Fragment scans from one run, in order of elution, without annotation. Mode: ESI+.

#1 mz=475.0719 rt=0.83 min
317.0492 55
299.0369 206
271.0398 63
253.0340 183
235.0219 295
226.0279 55
207.0283 91
191.0299 132
187.0241 152
183.0235 82
179.0333 536
159.0279 279
151.0386 86
142.0203 98
141.0189 999
131.0347 67
125.0250 73
123.0075 354
113.0226 314
101.0250 64
97.0314 79
95.0145 227
85.0301 128

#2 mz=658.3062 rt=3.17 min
658.3043 310
641.2941 377
640.2952 999
583.2820 62
566.2527 102
565.2611 92
530.2581 52
437.2006 362
436.2154 155
433.1888 72
409.2089 404
355.1614 58
339.1381 122
338.1332 805
337.1529 112
326.1754 104
310.1374 160
304.1462 112
229.1206 141
227.1020 79
226.1186 104
210.0981 103
209.0920 282
208.1075 706
205.0818 171
201.1251 326
191.0795 69
187.0724 181
183.1129 403
181.0959 227
180.1140 73
102.0560 339
84.0476 61

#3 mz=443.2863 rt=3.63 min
344.1798 63
302.1211 55
301.1172 67
283.1070 105
256.1180 89
255.1150 115
229.1167 65
218.1213 158
217.1178 999
215.1368 74
203.1027 66
201.0856 64
199.1814 181
199.1432 60
171.1499 84
86.0975 411

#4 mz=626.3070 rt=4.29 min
624.0345 277
623.0313 999
622.0335 46
541.0089 110

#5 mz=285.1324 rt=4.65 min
249.1149 104
221.1162 155
208.1057 73
207.1015 803
203.1051 111
193.1275 53
193.0469 117
189.0918 245
167.0698 68
166.0597 109
165.0544 999
163.1103 104
161.0946 72
161.0593 73
153.0561 130
147.1199 71
147.0445 102
121.0667 61

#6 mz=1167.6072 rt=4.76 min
1112.6428 50
460.2031 59
389.1676 202
314.1335 61
303.1372 166
302.1352 999
227.1036 99
215.1394 50
205.0807 47
199.1102 58

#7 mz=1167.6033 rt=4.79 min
1134.5465 60
833.4194 64
778.9299 62
777.3353 58
687.0969 50
559.2758 42
514.3201 58
496.3077 45
427.2351 51
389.1704 174
356.0578 62
355.0453 139
333.0629 447
314.1334 53
311.0808 77
303.1377 131
302.1339 999
227.1003 89
199.1074 51
187.0717 40

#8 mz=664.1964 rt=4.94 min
664.1959 573
649.1873 145
648.1831 479
647.1959 476
646.1823 834
633.1621 73
618.1955 65
575.1544 78
573.1594 152
548.1311 133
547.1214 625
546.1267 263
545.1243 999
531.1250 196
530.1198 330
529.1158 375
528.1201 543
527.1178 286
526.1292 92
525.1326 254
510.1055 81

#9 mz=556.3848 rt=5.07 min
556.3849 358
540.3846 58
539.3779 308
538.3753 999
475.3360 40
474.3255 68
473.3230 134
458.3327 56
457.3290 143
439.3120 62
303.2316 89
275.2379 57
236.1492 84

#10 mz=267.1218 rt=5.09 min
207.1025 219
193.0514 130
166.0572 80
165.0547 999
153.0524 82
149.0587 65
148.0481 49
147.0440 321
143.0863 65
135.0462 77
123.0835 53
119.0489 64

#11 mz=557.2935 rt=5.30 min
538.3757 61
477.3521 61
476.3409 197
475.3373 999
474.3270 317
473.3260 106
458.3342 61
457.3297 231
456.3178 71
439.3120 95
432.2821 62
414.2649 116
405.2846 131
404.2831 599
279.2661 141
261.2570 85
236.0977 45
153.1288 47
142.9370 69
127.0266 53
126.0226 518

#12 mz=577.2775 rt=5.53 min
577.2781 999
575.2625 35
457.3269 12
455.3172 8
250.1805 6
164.9209 13
160.9471 11
142.9387 96

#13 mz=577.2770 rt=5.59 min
577.2773 999
575.2696 28
457.3317 14
142.9390 91

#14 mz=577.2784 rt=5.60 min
577.2780 999
575.2605 8
457.3300 10
441.3363 10
297.1235 8
164.9228 8
160.9507 9
142.9385 140

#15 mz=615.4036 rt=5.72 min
615.4080 169
561.2653 49
560.2717 179
559.2671 999
557.2463 97
441.3320 60
383.3318 49
299.1969 42
286.1908 40
221.1547 74
166.0954 43
142.9386 49

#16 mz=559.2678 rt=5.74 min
559.2676 999
557.2513 16
160.9480 10
144.9350 9
142.9387 205

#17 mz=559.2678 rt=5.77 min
559.2679 999
160.9490 9
144.9341 10
142.9391 177

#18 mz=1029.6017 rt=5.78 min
516.3054 77
515.3025 221
498.2963 106
497.2923 289
436.3499 57
435.3464 253
419.3426 49
418.3409 240
417.3363 999
400.3289 51
399.3270 135

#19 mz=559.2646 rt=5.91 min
559.2664 999
557.2504 696
226.9501 34
160.9472 37
144.9371 32
142.9379 576

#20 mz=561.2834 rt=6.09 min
561.2830 999
559.2645 11
142.9390 178

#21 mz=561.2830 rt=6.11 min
561.2834 999
559.2664 15
144.9347 8
142.9388 191

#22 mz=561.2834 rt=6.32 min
561.2828 999
559.2681 318
441.3327 52
142.9384 700

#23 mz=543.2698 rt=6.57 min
543.2720 999
541.2584 90
460.3519 48
200.9523 115
142.9382 438

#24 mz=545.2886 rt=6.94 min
545.2884 919
543.2714 77
160.9510 54
142.9388 999

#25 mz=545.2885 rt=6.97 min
545.2873 752
543.2708 43
160.9517 68
142.9389 999

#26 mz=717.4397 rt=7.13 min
717.4412 999
601.2632 36
556.3814 21
555.3849 68
437.1230 13

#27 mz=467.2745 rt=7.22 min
465.3050 58
439.2684 52
422.2704 188
421.2678 787
313.3324 59
312.3253 208
295.3216 168
294.3152 999
155.0120 53
90.9769 57

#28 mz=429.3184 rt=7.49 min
429.3192 999
313.2782 89
165.0925 39
164.9177 32
158.9664 103
90.9771 58

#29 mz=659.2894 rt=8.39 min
659.2885 999
453.2437 81
237.1640 45
213.1270 62
171.1136 65
145.1016 67
109.1032 110
105.0686 45
80.9503 51

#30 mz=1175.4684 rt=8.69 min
591.2502 69
590.2471 365
589.2443 999
588.2324 295
587.2289 754

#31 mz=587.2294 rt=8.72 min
587.2285 999
561.2509 8
546.2629 28
545.2559 86
544.2402 58
543.2402 129
530.2289 18
529.2221 68
528.2122 40
527.2075 92
515.2427 15
514.2326 41
513.2270 104
512.2158 67
511.2133 170
509.1998 10
502.2323 24
501.2269 17
500.2199 27
499.2082 21
496.1927 17
489.2277 15
488.2188 15
487.2136 31
486.2381 48
485.2319 106
484.2229 109
483.2166 141
482.2102 54
481.2029 28
468.1935 10
458.2433 12
457.2379 30
456.2301 29
455.2238 42
454.2141 8

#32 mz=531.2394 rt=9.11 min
531.2388 999
529.4202 19
529.2264 78
516.2178 14
513.2236 15
503.2444 21
485.2371 13
459.2507 46
458.2495 92
457.2348 15
444.2328 15
443.2234 28
184.8879 67

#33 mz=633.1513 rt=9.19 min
633.1494 999
357.0746 24

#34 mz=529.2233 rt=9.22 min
529.2235 999
503.2254 20
501.2322 14
485.2319 16
484.2254 14
469.2043 19
459.2464 40
458.2461 87
457.2377 80
456.2307 114
444.2280 16
443.2162 21
442.2114 36
441.2070 23
429.2043 27
346.7928 19
190.9013 14
184.8897 84

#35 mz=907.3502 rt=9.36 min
907.3499 999
515.2075 8
446.7199 10
284.8126 17

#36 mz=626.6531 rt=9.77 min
625.0314 73
624.0325 929
623.0318 999
560.0293 40
559.0185 66
542.0114 95
541.0092 200
331.9563 54
269.9368 43
190.9008 219

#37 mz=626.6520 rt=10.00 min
625.0364 105
624.0328 928
623.0321 999
622.0230 60
560.0210 42
559.0173 51
542.0081 66
541.0087 138
540.0020 75
478.9903 64
477.9937 45
476.9956 46
457.9946 56
394.9674 53
393.9702 67
382.3357 53
331.9535 60
289.9435 45
204.9715 45
190.9015 198

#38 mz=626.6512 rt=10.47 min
625.0378 92
624.0345 864
623.0310 999
622.0258 64
560.0260 40
559.0175 59
542.0112 130
541.0106 152
540.0063 62
476.9894 67
415.9707 43
393.9672 43
284.8152 45
269.9344 41
191.9032 41
190.9019 548

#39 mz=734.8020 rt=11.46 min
362.9279 113
294.9374 70
226.9512 999
158.9643 245
90.9771 68

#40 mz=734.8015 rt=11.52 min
362.9257 144
294.9386 50
226.9511 999
158.9648 245

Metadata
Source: Kyphosus hawaiiensis
Instrument: maXis
Preparation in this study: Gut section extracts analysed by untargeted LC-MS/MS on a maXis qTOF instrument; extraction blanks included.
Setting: farmed
Treatment: mixed Sargassum and Gracilaria diet
Material: gut (foregut or midgut)
Data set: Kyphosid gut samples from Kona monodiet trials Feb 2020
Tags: fish, seaweed, digestion, metabolomics
